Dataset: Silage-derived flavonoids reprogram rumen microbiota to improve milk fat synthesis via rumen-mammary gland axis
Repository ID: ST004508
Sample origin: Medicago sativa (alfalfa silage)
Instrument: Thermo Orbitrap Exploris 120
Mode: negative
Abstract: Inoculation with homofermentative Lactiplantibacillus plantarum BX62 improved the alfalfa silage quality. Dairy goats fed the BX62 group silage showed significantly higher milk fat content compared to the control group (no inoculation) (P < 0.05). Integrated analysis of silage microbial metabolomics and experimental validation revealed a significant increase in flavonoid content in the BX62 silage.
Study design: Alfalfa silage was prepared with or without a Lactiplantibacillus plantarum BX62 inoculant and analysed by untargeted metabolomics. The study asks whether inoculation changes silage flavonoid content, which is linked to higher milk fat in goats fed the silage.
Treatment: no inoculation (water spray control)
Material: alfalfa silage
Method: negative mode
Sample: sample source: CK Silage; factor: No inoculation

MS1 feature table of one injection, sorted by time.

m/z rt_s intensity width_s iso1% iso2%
236.9913 19 3.9e6 2 15 18
283.0275 19 3.4e6 2 18 12
311.9292 19 1.1e6 2 - -
348.9845 19 2.6e6 2 25 20
383.0280 19 1.5e6 2 37 30
425.0387 19 1.4e6 2 40 34
323.9630 19 1.4e6 2 - -
379.0022 19 5.4e6 2 41 30
313.0253 19 2.7e6 3 30 24
455.0363 19 1.1e6 2 - -
335.9732 19 1.1e6 3 - -
203.9990 19 1.1e6 3 - -
590.0206 19 1.0e6 2 47 -
332.9753 19 9.8e5 2 - -
476.9813 19 9.3e5 2 - -
445.0343 20 7.8e6 2 36 15
525.0258 20 7.3e6 2 - -
527.0246 20 5.7e6 2 41 21
526.0276 20 5.1e6 2 - -
601.0251 20 4.7e6 2 60 60
461.0037 20 3.2e6 2 40 74
488.0214 20 3.1e6 2 42 46
687.0492 20 2.5e6 2 55 35
668.0394 20 2.4e6 2 - -
625.0276 20 2.4e6 2 - -
729.0588 20 2.3e6 2 57 40
685.0511 20 2.2e6 2 - -
643.0366 20 2.2e6 2 - -
627.0265 20 2.1e6 2 54 -
563.0014 20 2.0e6 2 55 40
561.0034 20 2.0e6 2 - -
728.0614 20 2.0e6 2 - -
683.0237 20 1.9e6 2 - -
686.0525 20 1.9e6 2 - -
743.0387 20 1.8e6 2 - -
588.0212 20 1.6e6 2 - -
626.0290 20 1.6e6 2 - -
543.0376 20 1.6e6 2 - -
745.0366 20 1.6e6 2 46 24
403.0238 20 1.6e6 2 - -
829.0606 20 1.6e6 2 59 -
644.0376 20 1.6e6 2 - -
483.0159 20 1.4e6 2 49 -
545.0359 20 1.4e6 2 - -
744.0394 20 1.4e6 2 - -
517.0008 20 1.4e6 2 - -
562.0047 20 1.4e6 2 - -
787.0496 20 1.3e6 2 - -
645.0344 20 1.3e6 2 - -
418.9927 20 1.2e6 2 45 79
544.0387 20 1.2e6 2 - -
446.0110 20 1.1e6 2 - -
629.0570 20 7.8e6 2 44 23
628.0594 20 7.4e6 2 - -
420.9618 20 3.8e6 2 39 45
329.0203 20 3.5e6 2 33 35
401.0259 20 3.4e6 2 - -
347.0309 20 2.9e6 2 - -
727.0602 20 2.5e6 2 - -
541.0137 20 2.2e6 2 43 54
174.0013 20 1.8e6 2 - -
402.0269 20 1.6e6 2 - -
287.0097 20 1.5e6 2 24 30
305.0189 20 1.5e6 2 - -
441.0132 20 1.5e6 2 34 -
684.0244 20 1.5e6 2 - -
685.0171 20 1.2e6 2 - -
187.0090 20 1.2e6 3 - -
374.9905 20 1.1e6 2 - -
471.0316 20 1.0e6 2 - -
583.0250 20 1.0e6 2 60 -
399.0019 20 9.8e5 2 - -
571.1318 20 9.6e5 2 - -
316.0125 21 3.5e6 2 31 25
429.1198 21 3.3e6 2 34 -
98.9555 21 3.3e6 2 - -
238.9708 21 2.9e6 2 - -
287.1087 21 2.9e6 2 - -
336.9387 21 2.5e6 1 - -
274.0022 21 1.8e6 2 - -
273.0931 21 1.8e6 2 - -
415.1045 21 1.7e6 2 - -
280.9753 21 1.5e6 3 - -
306.9977 21 1.3e6 2 - -
387.1091 21 9.8e5 2 - -
254.9483 21 9.4e5 2 - -
243.0171 21 7.0e6 2 8 -
294.9472 21 6.4e6 2 26 81
501.1446 21 5.3e6 2 18 -
373.0463 21 3.9e6 2 - -
337.0763 21 3.3e6 2 - -
287.0361 21 2.9e6 1 - -
322.9852 21 2.8e6 2 - -
228.0355 21 2.8e6 2 - -
223.0451 21 2.6e6 2 - -
299.0014 21 2.5e6 2 24 29
276.9266 21 2.4e6 2 - -
298.9413 21 1.8e6 2 - -
229.9972 21 1.7e6 2 - -
249.0607 21 1.6e6 2 - -
254.9339 21 1.3e6 2 - -
315.0378 21 1.2e6 2 - -
334.9691 21 1.1e6 2 - -
517.1395 21 1.1e6 2 - -
355.0866 21 9.8e5 2 - -
281.0867 21 5.9e6 6 10 -
262.0559 21 4.5e6 2 - -
189.9755 21 3.6e6 1 - -
191.9729 21 1.8e6 1 - -
311.9967 21 1.7e6 2 - -
275.1238 21 1.6e6 2 - -
233.0657 21 1.5e6 4 - -
324.9918 21 1.4e6 1 - -
115.0032 21 1.3e6 2 - -
163.0242 21 1.2e6 5 - -
274.9571 21 1.1e6 2 - -
245.0327 21 1.0e6 2 - -
191.9911 21 9.7e5 2 - -
231.0352 22 5.2e6 3 12 13
191.0190 22 2.4e6 3 - -
205.9619 22 1.4e6 2 - -
206.9907 22 1.4e6 2 - -
206.0067 22 1.4e6 2 - -
244.0665 22 1.1e6 3 - -
108.9015 22 6.7e6 2 - -
222.9772 22 6.5e6 2 - -
132.9458 22 4.6e6 2 - -
110.8985 22 4.5e6 2 - -
145.0977 22 4.4e6 4 - -
105.0189 22 4.3e6 5 - -
320.0377 22 2.9e6 2 - -
243.9177 22 2.6e6 2 - -
224.9745 22 2.5e6 2 - -
323.0375 22 2.5e6 2 - -
204.9780 22 2.3e6 2 - -
267.9621 22 1.5e6 2 - -
245.9151 22 1.3e6 2 - -
353.0482 22 1.3e6 2 - -
257.9334 22 1.3e6 2 - -
245.0424 22 1.2e6 3 - -
184.0010 22 1.1e6 2 - -
333.1055 22 1.1e6 2 - -
114.0191 22 1.0e6 4 - -
259.0776 22 9.2e5 2 - -
162.9563 23 6.0e6 2 - -
247.0216 23 4.7e6 2 - -
306.0585 23 4.5e6 2 16 -
276.0480 23 3.7e6 2 - -
186.0166 23 3.3e6 2 - -
161.9723 23 2.6e6 2 - -
200.0322 23 2.4e6 2 - -
319.0526 23 2.3e6 3 - -
329.0122 23 2.2e6 2 - -
191.9827 23 2.1e6 2 - -
359.0225 23 1.9e6 2 - -
290.0636 23 1.7e6 2 - -
388.0489 23 1.5e6 2 - -
175.9879 23 1.3e6 2 - -
262.0324 23 1.3e6 3 - -
172.0010 23 1.2e6 2 - -
263.0164 23 1.1e6 2 - -
163.9696 23 9.8e5 2 - -
293.0272 23 9.6e5 2 - -
358.0380 23 9.4e5 2 - -
187.0006 23 7.2e6 2 - -
246.0375 23 6.8e6 2 13 -
216.0271 23 6.1e6 2 - -
268.1027 23 4.4e6 2 11 -
259.0327 23 4.3e6 2 - -
230.0427 23 3.4e6 2 - -
113.0352 23 2.2e6 4 - -
171.0141 23 2.2e6 2 - -
252.1079 23 2.1e6 2 - -
259.0691 23 1.8e6 2 - -
260.0615 23 1.7e6 3 - -
202.0116 23 1.6e6 2 - -
187.0368 23 1.4e6 5 - -
389.0331 23 1.3e6 3 - -
207.0865 23 1.1e6 2 - -
243.0743 23 1.0e6 2 - -
260.0164 23 9.4e5 3 - -
163.0605 23 7.2e6 3 6 -
151.0604 23 7.1e6 2 - -
242.0426 23 6.3e6 2 - -
181.0710 23 4.4e6 2 - -
312.1288 23 3.7e6 2 - -
402.1966 23 3.1e6 3 - -
266.1234 23 2.6e6 2 - -
273.0847 23 2.2e6 2 - -
212.0321 23 2.2e6 1 - -
339.1758 23 2.2e6 3 - -
147.0658 23 2.1e6 2 - -
145.0613 23 2.0e6 4 - -
121.0501 23 1.8e6 2 - -
302.0636 23 1.4e6 1 - -
419.0583 23 1.2e6 2 - -
325.1604 23 1.2e6 2 - -
274.0773 23 1.1e6 2 - -
292.0252 23 1.0e6 1 - -
298.1136 23 9.6e5 2 - -
154.0615 24 5.6e6 4 7 -
164.0380 24 5.2e6 2 - -
244.0581 24 3.5e6 1 - -
211.0814 24 3.4e6 3 - -
342.1754 24 3.1e6 2 18 -
119.0344 24 2.9e6 4 - -
149.0371 24 2.7e6 10 - -
278.1234 24 2.6e6 1 - -
286.0772 24 2.6e6 1 - -
247.0127 24 2.4e6 2 - -
261.0580 24 2.1e6 3 - -
180.0589 24 1.8e6 5 - -
341.1189 24 1.6e6 1 - -
301.1129 24 1.5e6 3 - -
290.0722 24 1.5e6 3 - -
201.0376 24 1.5e6 2 - -
226.0690 24 1.4e6 2 - -
294.1181 24 1.2e6 2 - -
195.0865 24 1.1e6 1 - -
315.1040 24 1.1e6 2 - -
85.0291 24 9.1e5 5 - -
202.1076 24 6.2e6 2 - -
303.0709 24 5.9e6 3 10 -
261.0455 24 5.8e6 2 - -
282.1546 24 5.7e6 2 12 -
316.0875 24 5.6e6 1 - -
299.0972 24 5.4e6 4 12 -
271.1023 24 5.2e6 3 - -
277.0230 24 4.6e6 2 - -
157.0360 24 4.3e6 2 - -
200.0667 24 3.4e6 3 - -
178.0632 24 2.5e6 3 - -
256.0217 24 2.0e6 2 - -
280.1390 24 1.8e6 1 - -
135.0657 24 1.8e6 1 - -
444.0749 24 1.6e6 2 - -
359.1184 24 1.4e6 4 - -
264.1078 24 1.3e6 2 - -
171.0767 24 1.2e6 2 - -
244.0304 24 1.2e6 3 - -
287.0793 24 1.2e6 2 - -
304.0878 24 1.1e6 1 - -
228.0984 24 1.0e6 3 - -
342.1209 24 1.0e6 2 - -
449.0698 24 9.4e5 2 - -
231.0976 24 6.0e6 4 7 -
318.1031 24 5.3e6 1 - -
129.0188 24 4.6e6 3 - -
334.0806 24 4.1e6 2 - -
207.0501 24 3.9e6 11 - -
203.1028 24 3.6e6 2 - -
201.0872 24 3.3e6 3 - -
322.1130 24 3.0e6 2 - -
332.0648 24 2.8e6 1 - -
175.0604 24 2.6e6 3 - -
292.1025 24 2.4e6 3 - -
313.1129 24 2.3e6 3 - -
351.0767 24 2.3e6 2 - -
415.1439 24 2.2e6 2 - -
329.1077 24 2.1e6 4 - -
225.0969 24 2.0e6 2 - -
445.1545 24 1.9e6 3 - -
255.1074 24 1.8e6 2 - -
419.0431 24 1.8e6 2 - -
320.0826 24 1.5e6 2 - -
230.1135 24 1.3e6 3 - -
196.0719 24 1.3e6 3 - -
336.0602 24 1.3e6 2 - -
149.0550 24 1.3e6 4 - -
403.1438 24 9.3e5 2 - -
232.1180 25 7.4e6 2 14 -
206.0483 25 5.7e6 2 - -
217.1184 25 5.1e6 2 13 -
236.0588 25 3.7e6 2 - -
185.0923 25 3.2e6 3 - -
235.0813 25 3.0e6 5 - -
229.0819 25 2.7e6 3 - -
148.0431 25 2.4e6 3 - -
346.0438 25 2.3e6 2 - -
435.0204 25 1.8e6 2 - -
159.0292 25 1.7e6 4 - -
337.0931 25 1.6e6 3 - -
183.0056 25 1.5e6 2 - -
349.0551 25 1.4e6 2 - -
330.0668 25 1.4e6 1 - -
181.0168 25 1.4e6 2 - -
203.0664 25 1.3e6 2 - -
371.1176 25 1.2e6 2 - -
401.1283 25 1.1e6 2 - -
185.0559 25 1.1e6 2 - -
184.0607 25 1.0e6 2 - -
176.0557 25 1.0e6 3 - -
325.1126 25 9.6e5 4 - -
226.0824 25 9.2e5 2 - -
243.0612 25 4.3e6 3 - -
367.0540 25 3.6e6 2 - -
297.0815 25 3.6e6 2 - -
252.9786 25 3.4e6 2 - -
71.0135 25 3.2e6 5 - -
257.0767 25 2.9e6 4 - -
217.0931 25 1.8e6 3 - -
204.0505 25 1.5e6 7 - -
391.1008 25 1.5e6 2 - -
343.1229 25 1.3e6 4 - -
199.0715 25 1.3e6 4 - -
253.1293 25 1.2e6 4 - -
366.0524 25 1.1e6 2 - -
254.9756 25 1.1e6 2 - -
158.0451 25 1.0e6 2 - -
134.0466 25 7.8e6 2 - -
187.1079 25 7.4e6 3 10 -
251.0762 25 5.3e6 3 10 -
231.9665 25 3.2e6 2 - -
231.1340 25 2.7e6 3 - -
224.0780 25 2.5e6 2 - -
327.0919 25 2.3e6 3 - -
244.1292 25 2.1e6 3 - -
323.0772 25 1.7e6 4 - -
332.1186 25 1.6e6 2 - -
265.0921 25 1.3e6 2 - -
203.0131 25 1.2e6 3 - -
240.0730 25 1.0e6 1 - -
471.1338 25 9.9e5 4 - -
112.0229 25 9.6e5 2 - -
216.9925 25 9.5e5 3 - -
217.0820 25 9.5e5 4 - -
218.0660 26 5.2e6 4 - -
348.0962 26 2.9e6 2 - -
215.1392 26 2.9e6 2 - -
201.1235 26 2.0e6 2 - -
150.0416 26 1.5e6 3 - -
259.1288 26 7.2e6 5 14 -
130.0504 26 6.7e6 3 - -
301.0777 26 6.1e6 3 13 7
305.1163 26 5.8e6 6 - -
267.1451 26 3.9e6 4 12 -
335.0281 26 3.5e6 2 - -
323.0970 26 2.5e6 4 - -
244.9969 26 2.3e6 2 - -
204.0868 26 1.5e6 3 - -
291.0881 26 5.0e6 4 14 -
190.0713 26 4.7e6 3 - -
305.0268 26 2.5e6 5 18 -
249.0968 26 2.4e6 3 - -
229.0194 26 1.8e6 2 - -
234.0972 26 1.1e6 4 - -
349.0924 26 9.7e5 5 - -
142.0503 27 5.9e6 4 - -
188.0556 27 3.1e6 6 - -
363.0227 27 2.6e6 3 - -
157.0135 27 2.3e6 3 - -
269.0518 27 1.6e6 3 - -
290.0916 27 1.2e6 3 - -
391.0178 27 4.2e6 2 - -
311.0971 27 2.3e6 3 - -
262.1284 27 2.2e6 3 - -
257.0143 27 1.5e6 3 - -
272.9919 27 1.5e6 2 - -
205.0344 27 1.2e6 11 - -
298.1396 27 1.1e6 3 - -
198.0399 27 1.0e6 4 - -
338.1447 27 1.0e6 2 - -
188.0920 28 2.4e6 3 - -
173.0448 28 1.6e6 4 - -
439.1075 28 1.4e6 3 - -
205.0709 28 1.1e6 3 - -
261.0778 28 1.0e6 6 - -
147.0657 28 5.5e6 8 8 -
320.1340 28 3.0e6 4 17 -
367.1229 28 2.9e6 3 16 15
340.1498 28 2.6e6 3 - -
288.0115 28 1.7e6 4 - -
249.0603 28 1.1e6 6 - -
274.0921 28 7.0e6 3 13 -
182.0451 28 2.5e6 6 - -
181.0974 28 2.0e6 3 - -
312.1553 28 1.5e6 3 - -
211.0715 28 1.4e6 3 - -
291.1074 29 5.8e6 3 13 -
104.0065 29 1.1e6 12 - -
167.0109 29 1.0e6 5 - -
133.0137 29 4.2e6 15 - -
201.0567 29 1.7e6 3 - -
145.0499 29 1.1e6 5 - -
297.1180 29 1.1e6 3 - -
229.1548 29 2.5e6 5 - -
223.0450 29 2.3e6 7 - -
149.0384 29 1.7e6 6 - -
340.1861 29 1.5e6 3 - -
303.9879 29 1.4e6 6 - -
396.1255 29 1.0e6 2 - -
278.0860 29 1.0e6 6 - -
177.0396 30 2.8e6 15 - -
324.1651 30 2.6e6 7 19 -
236.0953 30 1.0e6 3 - -
284.0976 30 9.4e5 5 - -
348.0962 30 9.5e5 3 - -
224.0780 31 1.5e6 4 - -
112.9853 31 1.4e6 7 - -
170.0231 31 1.3e6 3 - -
